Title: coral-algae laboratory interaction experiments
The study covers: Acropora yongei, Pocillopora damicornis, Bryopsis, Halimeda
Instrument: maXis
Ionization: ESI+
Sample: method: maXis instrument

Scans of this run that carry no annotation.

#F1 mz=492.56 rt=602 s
| m/z | rel. int. |
|---|---|
| 492.55 | 100 |
| 490.53 | 18 |
| 489.35 | 23 |
| 338.86 | 21 |
| 322.87 | 24 |
| 308.90 | 32 |
| 301.90 | 19 |
| 289.16 | 18 |
| 262.89 | 34 |
| 244.88 | 19 |
| 242.28 | 64 |
| 240.92 | 25 |
| 222.90 | 17 |
| 187.04 | 36 |

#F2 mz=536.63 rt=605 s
| m/z | rel. int. |
|---|---|
| 536.60 | 100 |
| 536.30 | 20 |
| 534.49 | 20 |
| 520.57 | 24 |
| 284.25 | 17 |
| 279.20 | 16 |
| 271.32 | 37 |
| 270.32 | 27 |
| 265.97 | 32 |
| 263.05 | 22 |
| 251.08 | 18 |
| 226.96 | 22 |
| 164.56 | 21 |
| 158.97 | 17 |

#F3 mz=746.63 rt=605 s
| m/z | rel. int. |
|---|---|
| 746.58 | 18 |
| 743.57 | 22 |
| 710.38 | 16 |
| 709.38 | 18 |
| 603.51 | 16 |
| 543.27 | 19 |
| 521.01 | 16 |
| 467.08 | 18 |
| 294.94 | 16 |
| 226.95 | 16 |
| 186.08 | 23 |
| 184.07 | 100 |
| 164.01 | 16 |
| 120.27 | 17 |

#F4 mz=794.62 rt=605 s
| m/z | rel. int. |
|---|---|
| 794.65 | 37 |
| 794.58 | 34 |
| 732.52 | 19 |
| 605.29 | 22 |
| 594.76 | 17 |
| 568.85 | 18 |
| 534.33 | 20 |
| 506.89 | 17 |
| 493.84 | 16 |
| 366.91 | 17 |
| 317.32 | 21 |
| 185.08 | 17 |
| 184.07 | 100 |
| 64.27 | 20 |

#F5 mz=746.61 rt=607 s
| m/z | rel. int. |
|---|---|
| 746.66 | 21 |
| 746.61 | 23 |
| 743.59 | 19 |
| 710.38 | 29 |
| 709.35 | 21 |
| 466.54 | 20 |
| 321.15 | 22 |
| 184.99 | 24 |
| 184.07 | 100 |
| 181.36 | 19 |
| 131.95 | 18 |
| 126.09 | 17 |
| 125.65 | 21 |
| 125.00 | 19 |

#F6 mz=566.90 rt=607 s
| m/z | rel. int. |
|---|---|
| 566.62 | 14 |
| 564.66 | 15 |
| 564.38 | 16 |
| 563.85 | 16 |
| 390.85 | 14 |
| 322.86 | 14 |
| 298.92 | 17 |
| 284.29 | 16 |
| 282.31 | 24 |
| 226.95 | 100 |
| 172.12 | 13 |
| 158.96 | 49 |
| 107.92 | 14 |
| 68.82 | 16 |

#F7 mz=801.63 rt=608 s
| m/z | rel. int. |
|---|---|
| 801.61 | 81 |
| 798.61 | 32 |
| 744.46 | 33 |
| 668.76 | 35 |
| 644.76 | 41 |
| 597.02 | 36 |
| 517.27 | 39 |
| 503.44 | 43 |
| 415.85 | 36 |
| 282.18 | 39 |
| 226.95 | 66 |
| 184.07 | 100 |
| 129.07 | 38 |
| 104.10 | 33 |

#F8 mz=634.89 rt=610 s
| m/z | rel. int. |
|---|---|
| 633.39 | 7 |
| 631.47 | 10 |
| 598.42 | 7 |
| 520.63 | 7 |
| 478.78 | 7 |
| 408.85 | 7 |
| 404.78 | 7 |
| 390.84 | 9 |
| 362.93 | 13 |
| 228.95 | 11 |
| 226.95 | 100 |
| 184.83 | 10 |
| 158.96 | 36 |
| 143.14 | 7 |

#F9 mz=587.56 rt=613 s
| m/z | rel. int. |
|---|---|
| 587.61 | 25 |
| 587.54 | 100 |
| 587.32 | 24 |
| 587.23 | 31 |
| 585.35 | 29 |
| 584.86 | 30 |
| 584.48 | 24 |
| 480.90 | 24 |
| 437.94 | 23 |
| 407.83 | 27 |
| 333.26 | 25 |
| 284.25 | 29 |
| 279.12 | 24 |
| 256.27 | 24 |

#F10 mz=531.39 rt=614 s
| m/z | rel. int. |
|---|---|
| 531.46 | 25 |
| 531.37 | 100 |
| 529.45 | 41 |
| 528.48 | 16 |
| 417.31 | 18 |
| 359.92 | 17 |
| 359.39 | 17 |
| 329.25 | 16 |
| 298.92 | 20 |
| 250.12 | 18 |
| 140.14 | 15 |
| 123.95 | 16 |
| 121.00 | 15 |
| 88.01 | 15 |

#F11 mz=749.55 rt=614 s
| m/z | rel. int. |
|---|---|
| 749.66 | 16 |
| 749.53 | 23 |
| 749.42 | 14 |
| 746.59 | 35 |
| 713.48 | 15 |
| 711.38 | 33 |
| 710.35 | 15 |
| 632.49 | 14 |
| 443.18 | 19 |
| 420.11 | 15 |
| 186.07 | 18 |
| 184.07 | 100 |
| 174.04 | 15 |
| 143.07 | 14 |

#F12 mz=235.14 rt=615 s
| m/z | rel. int. |
|---|---|
| 221.12 | 100 |
| 169.87 | 41 |
| 153.86 | 30 |
| 132.11 | 12 |
| 123.11 | 47 |

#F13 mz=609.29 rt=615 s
| m/z | rel. int. |
|---|---|
| 609.28 | 100 |
| 607.47 | 20 |
| 606.45 | 20 |
| 606.38 | 34 |
| 578.86 | 20 |
| 402.30 | 23 |
| 390.85 | 23 |
| 348.29 | 19 |
| 268.96 | 23 |
| 265.96 | 24 |
| 239.21 | 24 |
| 221.96 | 22 |
| 140.09 | 23 |
| 130.16 | 23 |

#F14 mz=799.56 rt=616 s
| m/z | rel. int. |
|---|---|
| 799.54 | 65 |
| 795.86 | 31 |
| 689.72 | 36 |
| 619.81 | 35 |
| 611.35 | 34 |
| 594.83 | 38 |
| 558.30 | 33 |
| 497.32 | 31 |
| 466.53 | 30 |
| 362.93 | 31 |
| 206.13 | 31 |
| 184.07 | 100 |
| 158.96 | 32 |
| 66.56 | 32 |

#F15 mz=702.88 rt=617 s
| m/z | rel. int. |
|---|---|
| 538.76 | 13 |
| 500.80 | 15 |
| 465.81 | 15 |
| 432.33 | 15 |
| 430.94 | 15 |
| 390.86 | 13 |
| 362.99 | 13 |
| 362.93 | 53 |
| 321.19 | 17 |
| 294.95 | 17 |
| 230.96 | 14 |
| 227.96 | 19 |
| 226.95 | 100 |
| 158.97 | 14 |

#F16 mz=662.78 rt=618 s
| m/z | rel. int. |
|---|---|
| 662.75 | 100 |
| 588.54 | 39 |
| 575.72 | 33 |
| 561.43 | 33 |
| 557.50 | 41 |
| 557.44 | 35 |
| 546.16 | 32 |
| 485.22 | 35 |
| 484.79 | 36 |
| 382.41 | 33 |
| 352.88 | 32 |
| 324.23 | 33 |
| 294.18 | 33 |
| 226.96 | 43 |

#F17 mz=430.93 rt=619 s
| m/z | rel. int. |
|---|---|
| 431.27 | 30 |
| 410.39 | 27 |
| 398.21 | 39 |
| 373.23 | 29 |
| 338.34 | 41 |
| 304.86 | 30 |
| 227.96 | 52 |
| 226.95 | 82 |
| 226.86 | 33 |
| 222.92 | 37 |
| 165.10 | 31 |
| 158.97 | 100 |
| 90.98 | 29 |
| 74.57 | 32 |

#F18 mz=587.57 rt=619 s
| m/z | rel. int. |
|---|---|
| 587.65 | 9 |
| 587.55 | 100 |
| 587.22 | 10 |
| 585.34 | 9 |
| 584.34 | 9 |
| 561.44 | 9 |
| 554.37 | 9 |
| 487.41 | 9 |
| 390.87 | 11 |
| 386.27 | 11 |
| 266.97 | 9 |
| 250.19 | 11 |
| 244.94 | 9 |
| 104.11 | 9 |

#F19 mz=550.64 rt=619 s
| m/z | rel. int. |
|---|---|
| 550.63 | 100 |
| 548.39 | 20 |
| 492.55 | 21 |
| 487.44 | 13 |
| 464.52 | 17 |
| 413.29 | 14 |
| 297.36 | 13 |
| 283.33 | 14 |
| 282.32 | 28 |
| 254.28 | 39 |
| 240.93 | 18 |
| 219.15 | 16 |
| 156.20 | 14 |
| 128.15 | 14 |

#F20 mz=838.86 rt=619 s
| m/z | rel. int. |
|---|---|
| 768.60 | 35 |
| 622.30 | 27 |
| 614.77 | 26 |
| 577.46 | 26 |
| 566.87 | 40 |
| 498.90 | 51 |
| 430.96 | 41 |
| 430.91 | 70 |
| 362.92 | 100 |
| 361.24 | 31 |
| 294.94 | 47 |
| 226.95 | 72 |
| 116.92 | 24 |
| 114.00 | 28 |

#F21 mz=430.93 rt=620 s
| m/z | rel. int. |
|---|---|
| 431.21 | 19 |
| 429.32 | 17 |
| 428.43 | 23 |
| 403.08 | 21 |
| 361.20 | 17 |
| 339.35 | 20 |
| 322.86 | 20 |
| 311.30 | 20 |
| 311.10 | 16 |
| 227.97 | 19 |
| 226.95 | 43 |
| 158.96 | 100 |
| 90.98 | 19 |
| 89.40 | 17 |

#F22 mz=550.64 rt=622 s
| m/z | rel. int. |
|---|---|
| 550.72 | 24 |
| 550.69 | 20 |
| 550.63 | 100 |
| 548.59 | 21 |
| 532.24 | 17 |
| 336.27 | 18 |
| 313.17 | 24 |
| 282.31 | 43 |
| 276.93 | 17 |
| 261.03 | 17 |
| 254.31 | 24 |
| 254.28 | 45 |
| 230.93 | 18 |
| 226.26 | 51 |

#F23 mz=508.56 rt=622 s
| m/z | rel. int. |
|---|---|
| 508.60 | 46 |
| 508.54 | 100 |
| 506.51 | 31 |
| 490.53 | 27 |
| 412.85 | 33 |
| 374.88 | 27 |
| 371.17 | 91 |
| 321.22 | 29 |
| 313.87 | 29 |
| 284.31 | 31 |
| 256.25 | 31 |
| 252.12 | 29 |
| 242.28 | 27 |
| 236.14 | 43 |

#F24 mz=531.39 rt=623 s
| m/z | rel. int. |
|---|---|
| 531.71 | 42 |
| 531.38 | 100 |
| 529.54 | 35 |
| 528.43 | 35 |
| 528.34 | 34 |
| 498.32 | 35 |
| 389.24 | 41 |
| 308.91 | 35 |
| 256.95 | 35 |
| 226.95 | 41 |
| 219.10 | 38 |
| 188.02 | 57 |
| 158.97 | 42 |
| 119.01 | 33 |

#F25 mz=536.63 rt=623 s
| m/z | rel. int. |
|---|---|
| 536.61 | 100 |
| 533.16 | 9 |
| 520.58 | 8 |
| 371.16 | 9 |
| 284.28 | 12 |
| 256.26 | 10 |
| 235.20 | 9 |
| 226.95 | 7 |
| 197.98 | 8 |
| 172.12 | 7 |
| 159.10 | 9 |
| 158.96 | 9 |
| 139.05 | 8 |
| 129.99 | 8 |

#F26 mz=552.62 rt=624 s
| m/z | rel. int. |
|---|---|
| 552.64 | 37 |
| 552.62 | 49 |
| 550.63 | 100 |
| 521.59 | 20 |
| 517.34 | 21 |
| 465.54 | 22 |
| 465.51 | 18 |
| 383.12 | 19 |
| 313.17 | 36 |
| 289.24 | 20 |
| 284.34 | 20 |
| 282.32 | 25 |
| 255.28 | 19 |
| 254.28 | 37 |

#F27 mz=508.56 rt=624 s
| m/z | rel. int. |
|---|---|
| 508.53 | 100 |
| 508.40 | 20 |
| 502.26 | 20 |
| 381.21 | 19 |
| 374.14 | 18 |
| 371.17 | 16 |
| 330.89 | 17 |
| 284.30 | 27 |
| 256.28 | 18 |
| 238.88 | 17 |
| 238.12 | 17 |
| 158.98 | 16 |
| 151.97 | 18 |
| 147.12 | 17 |

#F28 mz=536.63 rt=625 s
| m/z | rel. int. |
|---|---|
| 536.61 | 100 |
| 534.45 | 18 |
| 533.47 | 14 |
| 533.35 | 14 |
| 424.79 | 14 |
| 331.23 | 14 |
| 285.31 | 19 |
| 284.29 | 31 |
| 265.96 | 21 |
| 265.29 | 14 |
| 256.26 | 18 |
| 240.92 | 12 |
| 197.98 | 23 |
| 186.59 | 15 |

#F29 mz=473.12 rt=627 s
| m/z | rel. int. |
|---|---|
| 473.39 | 35 |
| 473.34 | 100 |
| 471.23 | 28 |
| 406.12 | 29 |
| 381.44 | 28 |
| 360.33 | 30 |
| 348.14 | 30 |
| 343.16 | 29 |
| 330.88 | 34 |
| 223.93 | 31 |
| 172.16 | 30 |
| 172.12 | 94 |
| 130.04 | 33 |
| 116.05 | 33 |

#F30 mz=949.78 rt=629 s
| m/z | rel. int. |
|---|---|
| 946.75 | 41 |
| 884.75 | 53 |
| 883.77 | 63 |
| 882.77 | 98 |
| 881.75 | 100 |
| 881.75 | 86 |
| 817.58 | 43 |
| 816.62 | 38 |
| 801.34 | 39 |
| 362.93 | 40 |
| 279.15 | 35 |
| 270.98 | 38 |
| 226.95 | 57 |
| 200.81 | 71 |
